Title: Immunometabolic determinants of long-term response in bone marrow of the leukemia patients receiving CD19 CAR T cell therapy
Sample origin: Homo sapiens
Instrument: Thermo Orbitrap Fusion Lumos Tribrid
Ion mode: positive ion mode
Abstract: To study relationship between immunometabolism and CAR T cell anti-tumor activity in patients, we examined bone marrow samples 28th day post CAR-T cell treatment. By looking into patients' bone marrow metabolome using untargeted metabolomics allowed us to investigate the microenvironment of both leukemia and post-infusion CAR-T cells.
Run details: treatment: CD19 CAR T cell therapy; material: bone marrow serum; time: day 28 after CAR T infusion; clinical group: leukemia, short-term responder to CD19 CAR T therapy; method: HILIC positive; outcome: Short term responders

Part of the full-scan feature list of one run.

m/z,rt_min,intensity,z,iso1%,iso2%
326.957,7.65,2.0e5,-,-,-
173.078,7.66,8.8e5,-,-,-
201.984,7.66,7.3e5,-,-,-
261.131,7.66,3.8e5,-,-,-
267.930,7.66,3.3e5,-,-,-
399.148,7.66,2.0e5,-,-,-
251.137,7.67,8.2e5,-,-,-
298.025,7.67,6.2e5,-,-,-
134.019,7.67,6.0e5,-,-,-
269.012,7.67,4.1e5,-,-,-
245.948,7.67,3.8e5,-,-,-
165.063,7.67,3.4e5,-,-,-
90.055,7.67,2.7e5,-,-,-
380.028,7.67,1.9e5,-,-,-
226.988,7.68,6.0e5,-,-,-
213.011,7.68,2.9e5,-,-,-
191.029,7.68,2.8e5,-,-,-
118.972,7.68,2.3e5,-,-,-
295.014,7.68,1.9e5,-,-,-
153.063,7.70,2.0e5,-,-,-
117.066,7.71,1.2e6,1,4,-
161.030,7.71,6.3e5,-,-,-
357.261,7.71,4.1e5,-,-,-
325.036,7.71,3.5e5,-,-,-
186.987,7.71,3.4e5,-,-,-
322.970,7.71,2.7e5,-,-,-
243.033,7.71,2.0e5,-,-,-
214.105,7.72,1.7e6,1,8,-
80.131,7.72,1.5e6,-,-,-
217.105,7.72,1.4e6,-,-,-
74.096,7.72,7.4e5,-,-,-
139.048,7.72,3.3e5,-,-,-
253.025,7.72,2.3e5,-,-,-
273.167,7.72,1.9e5,-,-,-
192.123,7.73,1.5e6,1,9,-
128.953,7.73,1.0e6,-,-,-
327.251,7.75,3.8e5,-,-,-
147.003,7.76,2.8e5,-,-,-
173.030,7.77,2.3e5,-,-,-
426.988,7.77,2.2e5,-,-,-
203.139,7.78,1.3e6,1,10,-
225.121,7.78,7.4e5,1,9,-
129.066,7.78,6.2e5,-,-,-
141.066,7.78,4.5e5,-,-,-
247.103,7.78,2.2e5,-,-,-
125.107,7.81,6.8e5,-,-,-
262.982,7.81,4.7e5,1,9,-
106.086,7.81,3.5e5,-,-,-
245.100,7.81,1.8e5,-,-,-
83.060,7.82,6.0e5,-,-,-
158.964,7.82,2.2e5,-,-,-
195.024,7.85,6.4e5,-,-,-
160.133,7.85,6.2e5,1,9,-
279.093,7.85,4.7e5,1,22,-
81.045,7.85,3.6e5,-,-,-
277.027,7.85,2.0e5,-,-,-
74.096,7.86,9.1e5,-,-,-
80.948,7.86,2.6e5,-,-,-
118.123,7.87,3.4e5,-,-,-
125.107,7.88,7.2e5,-,-,-
106.086,7.88,3.8e5,-,-,-
190.045,7.88,2.9e5,-,-,-
124.087,7.89,5.1e5,-,-,-
146.081,7.89,4.4e5,-,-,-
532.251,7.89,2.9e5,1,36,-
180.979,7.89,2.1e5,-,-,-
306.049,7.90,4.7e5,-,-,-
350.012,7.90,3.0e5,-,-,-
365.045,7.90,2.6e5,-,-,-
139.123,7.90,2.5e5,-,-,-
328.031,7.90,2.5e5,-,-,-
202.217,7.90,1.9e5,-,-,-
125.107,7.91,6.8e5,-,-,-
90.055,7.92,1.1e6,-,-,-
266.097,7.93,1.7e6,1,12,-
298.025,7.93,1.2e6,-,-,-
218.988,7.93,3.6e5,-,-,-
125.021,7.94,1.2e6,-,-,-
216.022,7.94,6.0e5,-,-,-
144.102,7.94,2.2e5,-,-,-
212.992,7.94,2.0e5,-,-,-
345.199,7.95,9.7e5,-,-,-
245.049,7.95,9.2e5,-,-,-
327.051,7.95,8.1e5,-,-,-
178.287,7.95,5.5e5,-,-,-
200.068,7.95,4.9e5,-,-,-
126.136,7.96,1.6e6,-,-,-
176.029,7.96,7.7e5,-,-,-
85.028,7.96,7.2e5,-,-,-
86.060,7.96,4.6e5,-,-,-
189.123,7.96,4.2e5,-,-,-
162.396,7.96,3.7e5,-,-,-
287.059,7.96,3.7e5,-,-,-
159.918,7.96,3.4e5,-,-,-
164.352,7.96,2.8e5,-,-,-
161.831,7.96,2.3e5,-,-,-
369.062,7.96,2.2e5,-,-,-
160.097,7.96,2.0e5,-,-,-
356.078,7.96,1.9e5,-,-,-
144.982,7.96,1.7e5,-,-,-
161.829,7.97,5.1e5,-,-,-
211.105,7.97,3.5e5,-,-,-
114.066,7.98,5.3e5,-,-,-
287.070,7.99,7.7e5,-,-,-
398.100,7.99,3.2e5,-,-,-
147.076,7.99,2.5e5,-,-,-
114.066,8.01,1.2e6,-,-,-
482.143,8.01,5.0e5,-,-,-
438.180,8.02,1.2e6,1,11,-
416.198,8.02,1.1e6,1,13,-
118.086,8.02,6.1e5,-,-,-
460.162,8.02,5.0e5,-,-,-
170.033,8.02,4.9e5,-,-,-
155.056,8.02,3.5e5,-,-,-
547.267,8.02,2.4e5,-,-,-
315.164,8.02,2.1e5,-,-,-
80.131,8.02,1.2e6,-,-,-
210.085,8.02,8.1e5,-,-,-
146.092,8.02,6.7e5,-,-,-
171.076,8.02,2.6e5,-,-,-
208.097,8.02,1.7e5,-,-,-
258.044,8.03,4.4e5,-,-,-
139.123,8.03,2.7e5,-,-,-
106.086,8.04,5.0e5,-,-,-
132.102,8.04,4.1e5,-,-,-
218.988,8.04,1.9e5,-,-,-
234.000,8.04,1.9e5,-,-,-
268.999,8.06,1.8e6,-,-,-
140.002,8.06,4.8e5,-,-,-
172.133,8.07,1.3e6,1,9,-
132.066,8.08,9.0e5,-,-,-
146.081,8.08,6.8e5,1,8,-
124.087,8.08,6.2e5,-,-,-
173.078,8.08,5.3e5,-,-,-
190.045,8.08,3.3e5,-,-,-
351.001,8.08,2.1e5,-,-,-
341.266,8.09,1.7e5,-,-,-
144.102,8.10,7.5e5,-,-,-
327.251,8.10,2.6e5,1,24,-
176.029,8.10,2.6e5,-,-,-
80.948,8.10,2.4e5,-,-,-
377.166,8.10,2.4e5,-,-,-
140.002,8.11,6.1e5,-,-,-
128.953,8.11,4.9e5,-,-,-
156.102,8.11,4.2e5,-,-,-
504.265,8.11,4.2e5,1,23,-
262.982,8.11,2.9e5,-,-,-
509.220,8.11,1.8e5,-,-,-
225.208,8.12,8.2e5,1,15,-
313.235,8.12,5.5e5,-,-,-
139.123,8.12,3.1e5,-,-,-
202.217,8.12,2.0e5,-,-,-
125.107,8.13,9.1e5,-,-,-
278.139,8.13,4.0e5,-,-,-
399.251,8.13,3.6e5,-,-,-
219.072,8.14,6.2e5,-,-,-
175.108,8.15,1.3e6,1,7,-
197.090,8.16,1.2e6,1,6,-
140.043,8.16,6.6e5,-,-,-
251.137,8.16,2.8e5,-,-,-
221.988,8.16,1.9e5,-,-,-
162.025,8.17,3.7e5,-,-,-
303.065,8.17,3.4e5,-,-,-
246.033,8.17,3.3e5,-,-,-
363.028,8.17,2.8e5,-,-,-
265.177,8.17,2.6e5,-,-,-
387.073,8.17,1.9e5,-,-,-
446.110,8.18,6.5e5,1,12,-
269.124,8.18,6.1e5,1,10,-
124.087,8.18,5.8e5,1,7,-
291.107,8.18,4.0e5,-,-,-
460.239,8.20,8.8e5,1,19,-
314.070,8.20,6.8e5,1,13,-
465.194,8.20,4.8e5,1,23,-
455.110,8.20,4.1e5,-,-,-
151.048,8.20,3.5e5,-,-,-
231.145,8.20,2.5e5,-,-,-
433.128,8.20,1.9e5,-,-,-
180.102,8.22,2.0e5,-,-,-
80.131,8.23,1.0e6,-,-,-
182.115,8.23,3.2e5,-,-,-
134.081,8.24,7.6e5,-,-,-
104.071,8.24,3.8e5,-,-,-
174.087,8.24,2.8e5,-,-,-
406.132,8.24,2.5e5,-,-,-
365.105,8.25,5.5e5,1,19,-
532.251,8.25,4.4e5,1,38,-
367.150,8.25,2.7e5,-,-,-
74.096,8.26,1.2e6,-,-,-
124.087,8.27,5.9e5,-,-,-
146.081,8.27,2.4e5,-,-,-
291.022,8.27,1.9e5,-,-,-
416.213,8.28,1.4e6,1,18,-
421.168,8.28,8.3e5,1,16,-
125.107,8.28,8.0e5,-,-,-
443.150,8.28,2.4e5,-,-,-
126.136,8.29,1.5e6,-,-,-
120.003,8.29,1.3e6,-,-,-
106.086,8.29,7.3e5,-,-,-
104.992,8.30,1.3e6,-,-,-
